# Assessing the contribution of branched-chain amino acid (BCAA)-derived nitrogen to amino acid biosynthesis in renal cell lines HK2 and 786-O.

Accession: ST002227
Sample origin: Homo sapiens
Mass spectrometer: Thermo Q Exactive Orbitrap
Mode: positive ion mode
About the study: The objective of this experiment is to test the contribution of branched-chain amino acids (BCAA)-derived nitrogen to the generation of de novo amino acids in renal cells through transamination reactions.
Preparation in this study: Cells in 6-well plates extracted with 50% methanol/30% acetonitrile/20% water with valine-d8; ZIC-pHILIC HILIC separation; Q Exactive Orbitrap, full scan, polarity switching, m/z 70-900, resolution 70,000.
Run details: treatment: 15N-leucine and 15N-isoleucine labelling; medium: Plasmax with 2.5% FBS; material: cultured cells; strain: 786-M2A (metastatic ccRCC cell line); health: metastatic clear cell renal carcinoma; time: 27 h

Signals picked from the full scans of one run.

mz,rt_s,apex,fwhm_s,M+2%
542.067,644,1.5e6,14,-
332.561,645,1.4e7,14,-
198.052,645,1.8e6,11,-
216.062,646,2.9e7,13,1
123.055,646,5.4e6,21,-
473.118,646,2.6e6,13,-
427.150,646,2.4e6,13,-
212.095,647,1.1e8,45,5
238.044,647,4.7e6,11,-
227.113,647,3.7e6,11,-
361.182,649,1.8e6,13,-
84.044,650,3.5e6,8,-
100.112,650,2.8e6,29,-
104.070,651,1.2e7,76,-
194.084,651,1.1e7,58,-
102.055,654,2.5e6,6,-
111.117,655,1.2e6,6,-
132.076,656,1.3e8,5,-
258.109,656,1.3e8,5,-
162.112,656,4.0e7,8,-
116.070,656,2.3e7,5,-
280.091,656,5.1e6,5,-
190.107,656,4.3e6,263,-
118.086,656,3.9e6,5,-
114.091,656,2.3e6,5,-
90.055,656,2.0e6,5,-
114.066,656,1.3e6,5,-
134.044,657,1.7e7,13,1
135.041,657,4.2e6,13,-
88.039,657,1.4e6,9,-
176.103,659,7.5e7,11,1
159.076,659,4.2e7,11,1
113.071,659,2.3e6,11,-
198.084,660,1.3e7,14,-
214.058,660,1.5e6,14,-
245.113,661,1.4e6,11,-
250.050,673,3.1e6,45,-
114.091,673,2.6e6,17,-
100.112,674,1.3e7,8,-
184.073,675,1.5e8,30,1
206.055,675,5.5e6,33,-
445.164,675,1.3e6,23,-
262.050,676,6.4e6,30,-
111.066,676,1.4e6,8,-
100.112,680,2.1e7,6,-
114.091,688,2.6e6,15,-
234.076,690,3.0e7,43,4
489.113,690,2.4e6,10,5
203.052,692,3.1e6,14,-
216.066,692,2.2e6,42,4
123.055,693,1.6e6,5,-
244.078,693,1.5e6,15,-
400.141,694,3.5e6,18,-
399.143,695,1.5e7,18,-
183.110,697,6.8e6,14,-
161.128,697,4.0e6,16,-
156.076,697,1.8e6,6,-
608.087,699,5.6e6,11,8
204.086,699,2.4e6,10,-
625.113,699,1.5e6,10,9
212.043,700,1.6e6,10,-
104.107,705,6.5e6,5,-
104.107,709,2.9e7,4,-
111.066,710,1.5e6,36,-
146.165,712,5.0e6,63,-
128.953,712,1.3e6,19,-
104.107,715,4.1e7,13,-
105.110,715,2.3e6,15,-
111.066,719,1.3e6,13,-
156.076,720,1.9e6,25,-
114.091,722,3.1e6,138,-
261.120,722,1.2e6,60,-
131.118,723,3.0e6,15,-
308.090,725,4.2e6,78,4
148.060,725,2.8e6,34,-
100.112,728,3.6e6,22,-
265.111,738,2.1e6,30,-
144.982,741,2.5e7,40,44
428.035,745,2.2e6,30,-
288.252,745,1.3e6,111,-
100.112,747,3.3e6,91,-
239.138,748,4.2e6,397,-
584.087,748,2.4e6,11,7
405.008,748,1.7e6,11,-
422.035,748,1.4e6,11,-
618.569,761,2.4e6,30,-
618.694,762,3.2e6,30,-
618.196,762,1.5e6,29,-
707.363,763,1.2e6,33,-
618.944,765,3.0e6,33,-
707.078,765,1.9e6,34,-
617.946,765,1.8e6,28,-
277.102,768,4.2e6,10,5
242.641,768,2.6e6,13,-
619.069,768,2.4e6,33,-
278.099,768,2.0e6,9,-
618.072,768,1.9e6,29,-
707.221,768,1.9e6,26,-
619.194,768,1.7e6,26,-
618.819,770,3.3e6,31,-
706.792,770,1.4e6,31,-
617.821,771,1.5e6,28,-
706.935,772,1.8e6,30,-
710.218,786,1.2e6,41,-
508.002,792,5.7e6,34,5
709.932,792,1.4e6,39,-
710.787,794,1.7e6,44,-
710.930,796,1.6e6,34,-
710.645,796,1.3e6,37,-
711.073,799,1.5e6,25,-
203.150,804,2.9e6,17,-
710.075,804,1.3e6,32,-
104.070,817,7.8e6,38,-
111.117,818,1.6e6,172,-
137.071,824,2.5e8,5,-
114.091,825,2.5e6,18,-
139.018,827,2.1e6,89,-
137.063,832,2.0e6,20,-
369.248,832,1.6e6,15,-
137.115,832,1.6e6,15,-
137.084,832,1.2e6,10,-
137.071,834,6.7e8,17,-
138.074,834,5.0e7,17,-
100.112,835,2.8e6,14,-
83.060,835,1.4e6,223,-
189.159,837,2.6e6,13,-
137.087,838,3.0e6,14,-
137.053,838,2.3e6,8,-
137.027,838,1.4e6,18,-
104.070,839,6.8e6,13,-
261.120,842,1.2e6,243,-
104.070,843,6.2e6,146,-
139.017,843,2.2e6,12,-
136.062,857,3.1e6,10,-
133.097,859,6.2e6,18,-
116.070,859,4.1e6,20,-
144.102,861,1.2e6,5,-
161.128,868,6.6e6,17,-
144.102,868,1.8e6,13,-
157.170,877,1.3e6,273,-
234.076,881,6.7e6,58,5
322.076,881,4.5e6,10,2
246.181,889,8.1e6,14,-
132.076,912,1.3e6,5,-
147.112,914,1.3e7,14,-
130.086,914,6.0e6,14,-
175.118,939,5.5e6,17,-
139.018,940,2.8e6,116,-
139.018,966,2.6e6,10,-
114.091,967,2.7e6,201,-
218.186,967,1.9e6,50,-
146.165,976,7.5e6,221,-
331.001,983,3.6e6,403,-
97.991,1007,1.3e6,259,-
139.018,1021,3.0e6,68,-
250.050,1034,1.2e6,167,-
114.091,1043,2.2e6,29,-
202.921,1043,2.0e6,28,-
268.893,1043,1.2e6,24,-
212.032,1044,1.9e6,18,-
128.949,1044,1.7e6,6,-
309.203,1045,3.5e6,29,-
128.938,1045,1.4e6,8,-
128.967,1047,1.4e6,8,-
552.809,1049,6.3e6,12,-
676.809,1049,3.6e6,12,3
420.866,1049,2.6e6,14,-
354.894,1049,2.1e6,14,-
398.884,1049,1.3e6,14,-
720.773,1049,1.2e6,13,-
128.953,1050,4.0e8,21,1
234.917,1050,1.1e8,18,1
274.909,1050,7.5e7,17,1
168.946,1050,6.0e7,19,1
318.899,1050,3.3e7,17,2
340.881,1050,3.0e7,15,2
296.917,1050,1.9e7,18,2
380.873,1050,1.7e7,14,-
380.899,1050,1.2e7,17,-
252.928,1050,1.2e7,18,-
208.938,1050,1.0e7,18,-
486.864,1050,9.0e6,14,4
526.882,1050,8.9e6,17,5
548.864,1050,7.8e6,14,-
592.827,1050,3.8e6,14,-
614.809,1050,2.8e6,14,-
636.791,1050,2.4e6,13,-
738.809,1050,2.1e6,12,-
698.791,1050,1.8e6,13,-
402.881,1052,1.6e7,15,2
446.845,1052,1.2e7,14,3
424.863,1052,1.1e7,14,3
464.882,1052,9.5e6,15,4
570.845,1052,6.9e6,14,-
632.845,1052,6.5e6,14,5
486.837,1052,6.1e6,14,-
508.845,1052,5.1e6,14,4
654.827,1052,5.0e6,14,5
716.827,1052,4.7e6,13,6
358.891,1052,4.6e6,17,-
314.902,1052,4.6e6,15,-
530.827,1052,3.6e6,14,-
610.864,1052,3.5e6,14,3
694.846,1052,3.3e6,14,6
592.801,1052,2.0e6,13,-
658.773,1052,1.8e6,12,-
442.900,1052,1.7e6,15,-
212.935,1053,5.1e6,18,-
358.917,1053,2.9e6,18,-
157.083,1053,1.3e6,24,-
146.925,1054,1.5e6,5,-
128.960,1056,1.5e6,15,-
78.955,1058,2.6e6,6,-
462.819,1058,2.2e6,13,-
128.948,1058,2.1e6,12,-
586.819,1058,1.4e6,12,11
334.873,1059,7.1e6,13,6
356.855,1059,5.9e6,13,6
396.847,1059,4.1e6,13,8
418.855,1059,3.2e6,12,6
480.856,1059,2.4e6,12,-
542.856,1059,2.3e6,12,8
440.837,1059,2.0e6,13,-
564.837,1059,1.9e6,12,10
502.837,1059,1.9e6,13,-
648.819,1059,1.8e6,12,8
250.891,1061,2.4e7,14,6
290.883,1061,1.4e7,13,7
312.891,1061,3.9e6,13,6
268.901,1061,2.8e6,15,-
396.873,1061,2.7e6,13,7
224.912,1061,2.2e6,15,-
144.927,1062,8.1e7,17,7
184.919,1062,1.4e7,15,8
228.909,1062,1.5e6,14,-
412.821,1062,1.5e6,11,-
306.857,1063,4.2e6,13,-
94.929,1063,2.2e6,8,-
350.847,1063,2.2e6,13,-
372.829,1063,2.1e6,11,-
328.865,1063,1.2e6,14,-
266.865,1065,7.4e6,14,13
160.901,1066,1.8e7,15,14
200.893,1066,4.2e6,14,-
78.955,1066,3.7e6,15,-
282.839,1067,1.5e6,13,-
176.875,1068,1.7e6,13,-
94.929,1070,2.2e6,9,-
325.177,1071,1.7e6,27,8
104.070,1077,1.2e6,5,-
250.050,1081,5.1e6,79,7
135.101,1082,1.4e6,570,-
146.165,1131,7.2e6,229,-
139.018,1162,2.7e6,283,-
97.991,1165,1.5e6,206,-
111.117,1181,2.5e6,122,-
111.117,1213,2.6e6,53,-
135.101,1213,1.4e6,131,-
111.117,1250,2.5e6,23,-
234.076,1251,5.6e6,85,-
250.050,1262,1.4e6,97,-
212.095,1263,3.2e7,158,-
194.084,1264,6.3e6,155,-
214.090,1264,1.6e6,159,-
213.098,1267,2.6e6,144,-
111.117,1271,2.7e6,154,-
276.195,1279,4.2e6,22,-
288.252,1282,5.5e6,14,1
310.234,1282,2.0e6,14,-
316.284,1286,1.8e6,14,-
388.226,1290,1.3e6,17,5
83.060,1408,1.4e6,123,-
228.268,1412,1.8e6,26,-
83.060,1424,1.5e6,23,-
83.060,1446,1.6e6,13,-
100.112,1453,1.6e6,176,-
100.112,1463,1.5e6,7,-
83.060,1467,1.6e6,21,-
83.060,1488,1.6e6,10,-
100.112,1489,1.6e6,28,-
